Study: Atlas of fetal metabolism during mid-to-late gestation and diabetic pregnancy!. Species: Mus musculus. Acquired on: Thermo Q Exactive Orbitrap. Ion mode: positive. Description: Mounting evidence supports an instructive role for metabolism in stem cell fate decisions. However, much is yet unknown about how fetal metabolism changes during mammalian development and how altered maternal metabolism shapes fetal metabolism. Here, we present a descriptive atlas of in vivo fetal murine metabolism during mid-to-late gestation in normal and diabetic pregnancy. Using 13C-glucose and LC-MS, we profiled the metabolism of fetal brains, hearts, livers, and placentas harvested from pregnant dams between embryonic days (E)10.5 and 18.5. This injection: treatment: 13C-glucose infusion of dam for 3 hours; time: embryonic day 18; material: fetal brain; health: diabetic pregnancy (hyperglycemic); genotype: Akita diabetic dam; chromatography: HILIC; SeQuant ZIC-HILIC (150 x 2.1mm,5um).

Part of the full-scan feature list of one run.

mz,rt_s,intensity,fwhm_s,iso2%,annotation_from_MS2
590.3594,82,2.3e6,9,-,
509.2783,82,5.1e5,27,-,
504.3229,85,6.8e7,18,5,
532.3541,85,1.9e6,12,8,
487.2959,85,1.8e6,15,-,
518.3383,85,6.2e5,12,-,
990.6120,85,6.1e5,12,-,
973.5857,85,5.9e5,12,-,
672.3415,85,3.4e5,18,-,
654.3307,88,1.7e6,12,-,
638.3362,88,8.7e5,15,-,
764.5209,88,6.7e5,24,-,
836.5425,88,5.4e5,18,-,
557.5032,88,5.2e5,18,-,
801.5515,88,3.9e5,12,-,
680.4792,88,3.8e5,15,-,
748.5259,88,3.4e5,30,-,
790.5369,88,2.8e5,21,-,
536.1650,88,2.8e5,18,-,
904.5882,88,2.6e5,21,-,
792.5520,88,2.3e5,27,-,
746.5687,88,2.3e5,27,-,
84.2844,88,2.3e5,12,-,
78.5031,88,2.2e5,12,-,
732.5522,91,1.7e7,24,21,
768.5678,91,5.8e6,18,16,
758.5679,91,5.2e6,21,-,
782.5678,91,4.5e6,24,25,
704.5210,91,3.6e6,24,-,
730.5367,91,3.5e6,21,-,
806.5677,91,3.1e6,24,-,PC 38:6; C46H80NO8P [M+H]+
310.3096,91,2.0e6,30,-,
808.5826,91,2.0e6,24,-,
786.5993,91,1.5e6,21,28,
780.5525,91,1.2e6,18,-,
810.5989,91,1.2e6,27,18,PC 38:4; C46H84NO8P [M+H]+
678.5053,91,1.1e6,21,16,
832.5835,91,9.5e5,24,-,
81.3941,91,9.4e5,21,-,
756.5521,91,8.6e5,18,-,
804.5518,91,8.2e5,24,-,
327.3363,91,7.8e5,55,-,
282.2479,91,7.7e5,27,-,
502.3155,91,6.9e5,21,-,
834.5988,91,6.7e5,27,-,
766.5544,91,6.7e5,18,-,
754.5362,91,5.3e5,27,-,
728.5208,91,5.0e5,24,-,
338.3412,91,4.2e5,27,-,
81.5056,91,4.0e5,21,-,
778.5366,91,3.9e5,24,-,
619.6122,91,3.5e5,21,-,
488.3573,91,3.4e5,21,-,
576.4096,91,3.1e5,27,-,
532.3838,91,2.9e5,24,-,
85.3957,91,2.9e5,18,-,
384.7712,91,2.8e5,27,-,
902.5788,91,2.8e5,18,-,
718.5364,91,2.7e5,21,-,
482.4045,91,2.7e5,21,-,
504.4397,91,2.5e5,21,-,
742.5521,91,2.4e5,21,-,
918.5752,91,2.4e5,18,-,
86.9513,91,2.3e5,21,-,
389.2531,91,2.3e5,21,-,
391.2835,91,2.2e5,24,-,
526.4303,91,2.2e5,27,-,
496.4201,91,2.1e5,15,-,
760.5834,94,1.2e7,24,14,PC 34:1; C42H82NO8P [M+H]+
706.5368,94,5.3e6,24,14,PC 30:0; C38H76NO8P [M+H]+
593.5972,94,8.0e5,21,-,
468.1903,94,6.4e5,21,-,
312.3251,94,6.1e5,30,-,
84.5087,94,5.9e5,24,-,
563.3929,94,4.0e5,24,-,
451.1635,94,3.8e5,21,-,
444.3312,94,3.7e5,18,-,
664.4606,94,3.5e5,18,-,
620.4354,94,3.3e5,18,-,
280.2078,94,3.1e5,18,-,
702.5049,94,3.0e5,21,-,
466.1744,94,2.9e5,27,-,
84.6201,94,2.7e5,24,-,
91.2862,94,2.5e5,36,-,
408.3677,94,2.5e5,18,-,
441.7872,94,2.4e5,18,-,
729.5892,94,2.3e5,21,-,
270.2788,94,2.2e5,18,-,
294.2059,94,2.1e5,27,-,
282.2783,97,3.6e8,30,2,
563.5500,97,1.4e8,24,-,
280.2632,97,9.6e7,26,2,
561.5345,97,3.0e7,24,-,
299.3050,97,1.9e7,33,2,C18H39N2O+
565.5651,97,1.6e7,24,6,
284.2940,97,1.4e7,33,2,
297.2894,97,1.2e7,26,-,
263.2365,97,3.2e6,26,-,C18H31O+
559.5189,97,2.8e6,27,-,
387.1923,97,1.9e6,26,-,
